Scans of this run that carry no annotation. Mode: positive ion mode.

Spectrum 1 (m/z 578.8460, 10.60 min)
strong, 30-70%: 203.1428 367.1511 415.9433 516.2537 | very strong, >70%: 301.0818 302.8374 379.1973 388.2600 540.8694 557.0045

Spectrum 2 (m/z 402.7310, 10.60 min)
strong, 30-70%: 179.0772 236.1244 237.1280 261.0409 320.9815 359.3610 388.1335 | very strong, >70%: 194.9789 278.8203 363.2980

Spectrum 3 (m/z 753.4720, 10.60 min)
weak, <10%: 265.1662 440.0063 496.2447 694.4873 708.3442 712.9977 713.4858 722.9127 733.3881 | very strong, >70%: 753.4651

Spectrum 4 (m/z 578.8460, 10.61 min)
weak, <10%: 198.0846 222.1624 225.1594 311.2629 326.1394 406.4489 468.2156 | medium, 10-30%: 301.0751 561.3482 | very strong, >70%: 578.8544

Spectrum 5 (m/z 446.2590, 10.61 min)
medium, 10-30%: 139.0857 253.2498 360.1828 389.1161 428.2972 429.2697 | strong, 30-70%: 89.0598 208.1844 | very strong, >70%: 405.1770 405.1922

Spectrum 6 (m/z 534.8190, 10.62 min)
strong, 30-70%: 125.0592 131.0801 175.0895 189.0784 282.1029 312.1389 333.2120 384.1625 | very strong, >70%: 280.2214 322.1880

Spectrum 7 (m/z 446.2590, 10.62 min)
strong, 30-70%: 203.1046 254.0951 321.0898 344.0180 361.2070 428.2810 | very strong, >70%: 364.2797 389.2589 389.3090 405.1845

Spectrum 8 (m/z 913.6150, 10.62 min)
weak, <10%: 140.0775 203.1821 333.1900 585.2974 867.3987 869.8127 893.0879 | medium, 10-30%: 130.0755 862.9315 | very strong, >70%: 913.6047

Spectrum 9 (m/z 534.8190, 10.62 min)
strong, 30-70%: 518.1432 | very strong, >70%: 107.0834 140.0668 229.1035 251.1622 272.1807 449.6750 459.0280 459.2811 495.1894

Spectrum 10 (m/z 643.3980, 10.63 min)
strong, 30-70%: 133.0900 160.0823 376.2151 392.1627 455.7107 531.1553 556.5873 627.4642 | very strong, >70%: 118.9985 221.1393

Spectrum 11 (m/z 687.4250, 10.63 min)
medium, 10-30%: 97.1034 158.0909 322.1509 397.2312 | strong, 30-70%: 89.0687 133.0828 483.1711 630.2041 | very strong, >70%: 492.1831 599.2642

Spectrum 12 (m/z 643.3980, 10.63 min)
strong, 30-70%: 89.0591 353.2267 359.2736 465.0864 559.3114 | very strong, >70%: 413.2457 422.2256 470.1252 506.2567 626.3593

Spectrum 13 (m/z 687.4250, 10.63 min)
strong, 30-70%: 161.0807 272.2478 292.0690 374.9432 409.2247 440.1856 483.2694 542.1973 647.3350 | very strong, >70%: 611.8597

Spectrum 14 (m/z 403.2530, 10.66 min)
strong, 30-70%: 91.0611 181.0532 241.0910 304.2021 319.2324 327.2303 | very strong, >70%: 122.0662 176.0400 345.2386 387.8235

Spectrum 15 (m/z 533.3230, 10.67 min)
strong, 30-70%: 175.1401 290.1823 305.1961 315.1815 352.0730 379.1837 402.2895 491.2061 507.2903 | very strong, >70%: 286.1733

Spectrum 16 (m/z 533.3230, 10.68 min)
strong, 30-70%: 137.1398 162.0441 171.1153 265.9180 348.2829 498.4010 516.3727 | very strong, >70%: 321.1551 323.2178 498.1671

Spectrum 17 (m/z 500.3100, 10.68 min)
strong, 30-70%: 223.0935 253.2016 266.8460 324.1574 367.2419 417.8557 426.0342 444.2688 | very strong, >70%: 290.1310 404.2567

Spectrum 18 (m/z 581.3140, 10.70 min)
weak, <10%: 351.7569 359.1982 359.3087 384.8614 455.1414 514.2133 | medium, 10-30%: 310.0453 436.2650 536.3407 | very strong, >70%: 581.3207

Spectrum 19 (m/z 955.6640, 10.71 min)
weak, <10%: 349.1701 628.4982 651.3174 754.3193 785.6276 871.4423 902.7106 903.4101 926.4752 | very strong, >70%: 955.6514

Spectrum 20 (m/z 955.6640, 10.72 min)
weak, <10%: 319.1442 361.3419 521.3149 599.8818 832.9391 876.3037 885.2679 941.4462 | medium, 10-30%: 529.5769 | very strong, >70%: 955.6538

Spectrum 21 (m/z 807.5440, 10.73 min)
weak, <10%: 160.0797 235.0735 355.0899 492.1998 573.2206 730.3459 732.5378 752.4300 799.3893 | very strong, >70%: 807.5494

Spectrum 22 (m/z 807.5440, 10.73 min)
weak, <10%: 212.1361 406.0914 421.3093 505.0053 671.3039 742.4060 766.1277 770.4067 781.8875 | very strong, >70%: 807.5454

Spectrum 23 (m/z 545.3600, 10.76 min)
weak, <10%: 350.2800 363.1507 466.2580 505.2939 528.2973 | medium, 10-30%: 159.1151 163.1575 318.8035 461.2799 | very strong, >70%: 545.3628

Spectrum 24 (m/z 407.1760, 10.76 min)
weak, <10%: 96.0882 129.0275 252.0537 281.1381 303.1783 321.2062 367.2264 | medium, 10-30%: 217.1275 232.2012 | very strong, >70%: 251.0461

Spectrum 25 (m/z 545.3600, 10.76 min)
strong, 30-70%: 97.1016 352.2341 481.2627 510.4565 514.4495 | very strong, >70%: 219.0659 283.0787 325.2090 343.2336 528.5032

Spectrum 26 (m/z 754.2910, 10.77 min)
strong, 30-70%: 133.0969 476.9880 514.1752 539.2144 668.2737 670.9729 673.1832 695.4615 711.2780 | very strong, >70%: 732.7830

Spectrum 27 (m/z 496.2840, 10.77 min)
medium, 10-30%: 98.0974 201.0483 451.1496 | strong, 30-70%: 208.1700 409.2486 445.1712 455.2270 478.2492 | very strong, >70%: 239.1569 455.2733

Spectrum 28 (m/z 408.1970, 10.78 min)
weak, <10%: 96.9217 119.0894 147.1199 223.0885 252.0538 368.2311 | medium, 10-30%: 154.0662 251.0385 367.1294 | very strong, >70%: 251.0510

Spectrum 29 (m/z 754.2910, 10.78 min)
weak, <10%: 206.0420 281.1107 315.2389 379.2598 458.9312 521.4183 663.2452 668.2543 709.3273 | very strong, >70%: 754.3003

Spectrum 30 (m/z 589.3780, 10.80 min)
strong, 30-70%: 292.1456 333.1935 359.2144 374.2778 377.2714 451.7327 475.1100 540.3652 | very strong, >70%: 203.0640 402.3296

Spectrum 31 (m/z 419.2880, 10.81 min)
strong, 30-70%: 154.1010 167.0067 169.1062 209.1084 299.0381 325.2882 374.2991 375.1618 376.2598 | very strong, >70%: 241.1145

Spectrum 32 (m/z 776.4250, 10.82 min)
medium, 10-30%: 772.9293 | strong, 30-70%: 648.4714 671.4553 678.8202 714.4347 715.3774 719.4910 757.6685 774.8901 | very strong, >70%: 119.1047

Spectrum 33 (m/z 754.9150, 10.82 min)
weak, <10%: 89.0405 311.1729 349.3107 432.8133 517.3706 672.9792 699.3788 727.3004 731.9000 | very strong, >70%: 754.9183

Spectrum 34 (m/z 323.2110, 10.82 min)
strong, 30-70%: 69.0691 93.0748 144.0704 154.0720 161.1413 201.1719 | very strong, >70%: 150.0508 187.1256 189.1707 280.1766

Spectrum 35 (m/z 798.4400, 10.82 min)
weak, <10%: 385.1903 498.7168 553.1924 595.7585 649.0000 682.3569 717.0742 764.3614 790.3867 | very strong, >70%: 798.4448

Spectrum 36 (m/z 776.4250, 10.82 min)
weak, <10%: 83.0880 308.9103 486.2409 608.6998 681.6535 691.4139 734.8945 754.4078 755.0319 | very strong, >70%: 776.4313

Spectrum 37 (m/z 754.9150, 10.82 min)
weak, <10%: 138.0917 151.0007 390.1526 438.2722 467.3104 545.2033 621.2801 695.4319 736.9080 | very strong, >70%: 754.9182

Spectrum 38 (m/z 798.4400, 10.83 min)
weak, <10%: 325.1367 351.2185 369.1869 580.1871 691.1242 732.4032 739.3837 757.3420 | medium, 10-30%: 737.2062 | very strong, >70%: 798.4470

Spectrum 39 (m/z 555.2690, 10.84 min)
strong, 30-70%: 141.0846 221.1474 319.2316 381.2169 385.1804 407.1461 452.1677 474.1445 489.1026 | very strong, >70%: 417.2456

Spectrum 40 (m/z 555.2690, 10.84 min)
medium, 10-30%: 151.1124 328.9862 387.6689 425.3764 437.1718 540.2875 540.9688 | strong, 30-70%: 143.0883 515.3089 | very strong, >70%: 555.2748

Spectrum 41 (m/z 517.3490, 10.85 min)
medium, 10-30%: 320.1897 366.2095 437.1686 477.1810 | strong, 30-70%: 394.1498 395.1306 467.3160 476.3496 500.2647 | very strong, >70%: 436.1662

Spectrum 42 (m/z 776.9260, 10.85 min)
weak, <10%: 321.2253 431.0870 613.1752 618.1187 696.3037 728.2458 740.4033 746.0111 | medium, 10-30%: 299.1251 | very strong, >70%: 776.9234

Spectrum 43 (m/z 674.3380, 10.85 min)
strong, 30-70%: 105.0765 208.1470 278.0590 279.1839 450.1875 469.3503 501.1898 591.8010 | very strong, >70%: 370.2172 644.3574

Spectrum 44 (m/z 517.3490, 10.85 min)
strong, 30-70%: 69.0752 119.0886 375.7160 384.1579 395.1534 436.1765 459.3617 501.1277 | very strong, >70%: 395.1360 457.2935

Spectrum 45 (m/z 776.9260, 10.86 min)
weak, <10%: 456.2807 488.1425 488.8072 516.2274 566.3059 666.3773 677.3487 693.2124 751.8987 | very strong, >70%: 776.9335

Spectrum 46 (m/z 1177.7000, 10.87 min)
strong, 30-70%: 212.0957 437.3252 825.1362 855.2089 990.4016 1002.2683 1115.5933 1156.8693 | very strong, >70%: 737.4188 880.7427

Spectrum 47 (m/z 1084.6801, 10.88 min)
weak, <10%: 217.0948 613.2188 | medium, 10-30%: 175.1070 204.9486 225.1342 265.1718 269.1560 1014.4371 1079.4591 | very strong, >70%: 1084.6864

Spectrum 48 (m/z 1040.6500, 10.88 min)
strong, 30-70%: 309.1936 407.8928 477.2690 478.2815 568.1401 829.5173 966.4510 1022.0479 1023.5798 | very strong, >70%: 1023.6033

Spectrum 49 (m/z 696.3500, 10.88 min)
strong, 30-70%: 105.0659 384.1534 532.3502 | very strong, >70%: 379.2122 587.2936 620.2752 651.3087 653.8531 656.9753 666.8659

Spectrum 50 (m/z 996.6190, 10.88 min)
weak, <10%: 133.0837 329.1909 721.3825 833.0466 982.4238 | medium, 10-30%: 105.0745 477.2868 979.5844 980.5754 | very strong, >70%: 996.6086

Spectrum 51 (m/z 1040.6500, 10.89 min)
weak, <10%: 221.1396 397.2417 477.2876 577.8979 920.5652 1022.6411 1023.5643 1024.6244 | medium, 10-30%: 177.1169 | very strong, >70%: 1040.6376

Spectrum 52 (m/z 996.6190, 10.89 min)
medium, 10-30%: 105.0707 237.1709 314.1811 329.1921 956.3488 | strong, 30-70%: 771.4788 979.6157 980.5848 980.9303 | very strong, >70%: 133.0875

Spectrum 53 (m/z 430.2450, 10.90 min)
strong, 30-70%: 177.1681 194.0627 260.1833 268.1861 309.1257 322.1143 373.2005 389.2437 390.3007 | very strong, >70%: 123.0863

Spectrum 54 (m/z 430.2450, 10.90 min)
strong, 30-70%: 98.9790 107.9723 292.1109 330.9169 377.3585 389.2878 390.2089 413.0815 430.2473 | very strong, >70%: 387.3336

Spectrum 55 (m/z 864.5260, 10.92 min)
medium, 10-30%: 221.1373 329.1941 447.3512 639.3983 | strong, 30-70%: 177.1116 177.1183 477.2753 743.4368 848.5112 | very strong, >70%: 864.5342

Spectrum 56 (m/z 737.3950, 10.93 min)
weak, <10%: 97.0444 380.3856 455.1682 516.1653 527.9236 595.3062 650.1940 680.8747 681.3100 | very strong, >70%: 737.3992

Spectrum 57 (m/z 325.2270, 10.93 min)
strong, 30-70%: 109.1081 123.1185 133.0737 267.0205 284.0465 325.2299 | very strong, >70%: 95.0850 194.0596 267.0088 285.1079

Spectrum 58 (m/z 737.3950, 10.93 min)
weak, <10%: 329.2497 370.8350 391.9602 440.2916 470.1823 536.1707 607.1342 | medium, 10-30%: 176.0783 654.7007 | very strong, >70%: 737.3892

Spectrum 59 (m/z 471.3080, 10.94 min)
strong, 30-70%: 111.1143 241.0273 315.1525 333.1992 347.7010 431.3063 436.3154 454.3442 | very strong, >70%: 331.2976 430.6981

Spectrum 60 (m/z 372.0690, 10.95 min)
weak, <10%: 73.0505 134.0173 250.9684 282.0539 355.0743 | medium, 10-30%: 267.9923 268.9965 | strong, 30-70%: 73.0452 268.0026 | very strong, >70%: 266.9999

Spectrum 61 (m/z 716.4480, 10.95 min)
medium, 10-30%: 84.0426 196.1433 215.1659 338.1661 379.0689 458.1480 547.8695 550.3505 601.3331 | very strong, >70%: 716.4373

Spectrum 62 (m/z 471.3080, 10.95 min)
strong, 30-70%: 142.0278 174.0556 225.0519 270.1234 309.1956 334.1265 350.9738 362.2495 438.2205 | very strong, >70%: 471.3013

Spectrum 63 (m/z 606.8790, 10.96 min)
weak, <10%: 92.0644 100.1168 350.2280 385.1894 397.1089 400.0073 472.2419 507.3276 547.0434 | very strong, >70%: 606.8842

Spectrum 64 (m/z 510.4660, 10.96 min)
strong, 30-70%: 100.1138 133.0898 255.2533 256.2789 257.2730 282.2622 309.2801 385.1875 | very strong, >70%: 256.2683 281.2502

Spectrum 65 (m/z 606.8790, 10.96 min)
medium, 10-30%: 132.0997 213.2001 256.1288 329.1416 357.1459 383.2354 389.2946 460.1429 589.2778 | very strong, >70%: 606.8820

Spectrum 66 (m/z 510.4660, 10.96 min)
medium, 10-30%: 155.1155 158.1100 255.2386 257.2722 274.2730 282.2550 452.2703 | strong, 30-70%: 281.2416 | very strong, >70%: 256.2631 281.2504

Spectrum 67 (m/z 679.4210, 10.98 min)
strong, 30-70%: 338.1485 338.9307 360.1256 374.2137 449.2148 487.0461 593.5244 621.4125 640.4119 | very strong, >70%: 514.2202

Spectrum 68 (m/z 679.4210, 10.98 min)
strong, 30-70%: 123.1181 397.1085 565.6631 618.3468 662.4843 | very strong, >70%: 428.1501 437.2100 480.9643 517.2869 638.2891

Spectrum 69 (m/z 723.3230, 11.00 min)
strong, 30-70%: 349.1828 473.3260 591.3953 641.9881 665.4407 683.2048 685.9211 717.7100 | very strong, >70%: 425.1236 641.2453

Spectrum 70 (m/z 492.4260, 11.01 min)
strong, 30-70%: 114.9258 178.1318 250.1998 349.1339 377.4186 385.2962 386.1993 388.9585 389.3096 | very strong, >70%: 304.2472

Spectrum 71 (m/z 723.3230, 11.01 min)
strong, 30-70%: 261.1079 349.1689 403.1341 570.7035 578.2349 700.2719 | very strong, >70%: 426.7077 428.0403 455.8500 608.2861

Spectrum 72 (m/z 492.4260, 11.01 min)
very strong, >70%: 89.0651 102.0667 118.0693 159.1202 237.0728 245.1190 267.8829 272.8778 323.1754 375.2920

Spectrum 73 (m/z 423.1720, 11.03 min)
weak, <10%: 281.1384 300.1561 378.1976 383.2488 | medium, 10-30%: 119.0828 137.1455 327.1432 377.1837 383.2179 | very strong, >70%: 383.1969

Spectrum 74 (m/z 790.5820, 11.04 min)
medium, 10-30%: 89.0581 117.0925 177.1092 177.1268 221.1355 315.2919 773.5541 773.5758 | strong, 30-70%: 133.0863 | very strong, >70%: 790.5858

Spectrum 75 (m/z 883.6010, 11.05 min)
weak, <10%: 405.2203 475.0832 667.1076 700.6907 713.4431 714.4926 799.3746 836.9124 861.8867 | very strong, >70%: 883.5994

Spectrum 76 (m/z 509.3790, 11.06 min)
medium, 10-30%: 125.1287 133.0978 170.0192 274.2790 284.1764 448.3827 463.2520 482.3258 | very strong, >70%: 89.0606 133.0869

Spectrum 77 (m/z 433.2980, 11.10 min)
medium, 10-30%: 149.0767 160.0806 213.1684 255.0924 255.1047 257.1098 257.1208 261.1071 | very strong, >70%: 256.1057 372.1485

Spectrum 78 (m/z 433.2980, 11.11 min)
medium, 10-30%: 143.0811 255.0906 351.2614 373.3282 402.2352 433.2975 | strong, 30-70%: 256.1024 257.1088 261.1082 | very strong, >70%: 372.1457

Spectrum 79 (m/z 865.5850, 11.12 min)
weak, <10%: 173.1064 282.2797 303.2066 437.1045 460.1197 515.2280 531.8864 580.2631 745.3793 | very strong, >70%: 865.5834

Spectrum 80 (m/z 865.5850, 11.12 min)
weak, <10%: 219.0852 369.2163 392.0479 795.0309 815.8940 853.3595 861.7499 | medium, 10-30%: 708.2988 784.0618 | very strong, >70%: 865.5814

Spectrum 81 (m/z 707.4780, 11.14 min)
strong, 30-70%: 160.0872 404.2188 468.2727 | very strong, >70%: 127.1266 315.2149 349.9707 406.9413 429.2765 556.5985 681.4645

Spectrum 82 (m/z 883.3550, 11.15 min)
weak, <10%: 500.9091 528.8611 600.9388 660.3823 791.1770 795.5003 797.3295 799.2569 831.1249 | very strong, >70%: 883.3495

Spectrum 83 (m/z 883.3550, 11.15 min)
weak, <10%: 282.2832 722.3013 784.8750 797.3087 821.4213 825.6140 842.4957 854.0274 | medium, 10-30%: 385.2015 | very strong, >70%: 883.3422

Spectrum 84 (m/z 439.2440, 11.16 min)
weak, <10%: 115.0434 270.1234 281.0967 | medium, 10-30%: 123.1223 171.1307 171.1525 270.1451 439.2408 | strong, 30-70%: 171.1385 | very strong, >70%: 269.1386

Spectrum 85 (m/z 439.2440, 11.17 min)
weak, <10%: 172.1448 259.1396 310.9142 353.2783 384.1958 404.3088 | medium, 10-30%: 270.1403 399.2590 | strong, 30-70%: 171.1382 | very strong, >70%: 269.1342

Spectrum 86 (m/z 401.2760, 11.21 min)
strong, 30-70%: 116.8853 127.1177 145.1015 174.0161 261.1819 263.1612 268.1213 281.1383 283.2822 | very strong, >70%: 361.2477

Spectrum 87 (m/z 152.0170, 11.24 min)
medium, 10-30%: 70.9906 96.0887 125.9635 | strong, 30-70%: 98.9612 98.9693 126.9618 | very strong, >70%: 69.9918 69.9968 124.9619 124.9689

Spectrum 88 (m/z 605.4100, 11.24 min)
strong, 30-70%: 167.1105 181.1497 249.1842 495.8177 517.4736 532.3748 | very strong, >70%: 273.1590 390.1719 469.2542 508.2753

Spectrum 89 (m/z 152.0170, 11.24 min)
weak, <10%: 71.0034 100.9662 135.0935 | medium, 10-30%: 126.9707 | strong, 30-70%: 69.9947 70.9933 97.9527 98.9638 126.9593 | very strong, >70%: 124.9665

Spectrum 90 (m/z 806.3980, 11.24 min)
weak, <10%: 402.8222 521.1400 548.8361 604.3177 674.4020 724.3290 774.6592 788.4695 802.0969 | very strong, >70%: 806.4012

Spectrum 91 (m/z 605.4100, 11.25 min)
strong, 30-70%: 121.0971 169.1166 221.0692 249.1523 344.8846 438.3345 487.3251 | very strong, >70%: 128.0725 386.2081 545.3469

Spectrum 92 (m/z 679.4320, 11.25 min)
weak, <10%: 113.1082 115.0823 117.0843 414.6942 529.6898 594.1748 596.4468 632.2088 673.3392 | very strong, >70%: 679.4399

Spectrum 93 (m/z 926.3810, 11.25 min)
weak, <10%: 408.3632 845.9632 911.3496 | medium, 10-30%: 267.7996 584.9577 745.2603 892.2655 921.3372 | strong, 30-70%: 926.3939 | very strong, >70%: 926.3727

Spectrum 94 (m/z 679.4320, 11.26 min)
strong, 30-70%: 323.0150 369.2687 458.1449 488.2233 587.1848 | very strong, >70%: 478.8242 501.2502 582.3294 614.4662 651.3688

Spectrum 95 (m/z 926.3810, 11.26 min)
medium, 10-30%: 423.8444 505.5371 586.3297 840.7712 876.9810 907.1556 910.1544 915.1904 | strong, 30-70%: 643.7393 | very strong, >70%: 926.3792

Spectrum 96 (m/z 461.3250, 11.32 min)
medium, 10-30%: 121.0667 123.1035 249.1824 263.1425 298.8974 359.8731 | strong, 30-70%: 233.0841 305.2079 378.2489 | very strong, >70%: 403.3166

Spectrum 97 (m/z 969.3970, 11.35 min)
weak, <10%: 631.9422 840.4055 871.1774 871.4226 873.1274 884.5609 955.0490 | medium, 10-30%: 268.8149 888.7272 | very strong, >70%: 969.4044

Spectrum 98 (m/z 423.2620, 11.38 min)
weak, <10%: 311.1698 327.1436 347.2609 382.2959 383.2598 | medium, 10-30%: 105.0704 145.1045 151.1026 209.1217 | very strong, >70%: 383.2045

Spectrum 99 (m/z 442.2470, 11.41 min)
medium, 10-30%: 215.0227 226.0821 317.0860 329.1647 330.1348 | strong, 30-70%: 283.1454 328.1432 328.1602 | very strong, >70%: 329.1469 330.1525

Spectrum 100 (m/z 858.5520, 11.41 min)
weak, <10%: 440.2924 441.3073 | strong, 30-70%: 439.2673 442.2754 | very strong, >70%: 440.2678 441.2735

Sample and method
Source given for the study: cover crops
Study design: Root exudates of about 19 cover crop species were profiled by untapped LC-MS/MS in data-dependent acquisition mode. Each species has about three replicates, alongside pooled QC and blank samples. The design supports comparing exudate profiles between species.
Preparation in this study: Root exudates analyzed by UPLC coupled to Xevo G2-XS Q-TOF mass spectrometer in fast DDA mode.
Material: root exudate
Data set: CoverCrop RootExudates LCMS/MS DDA
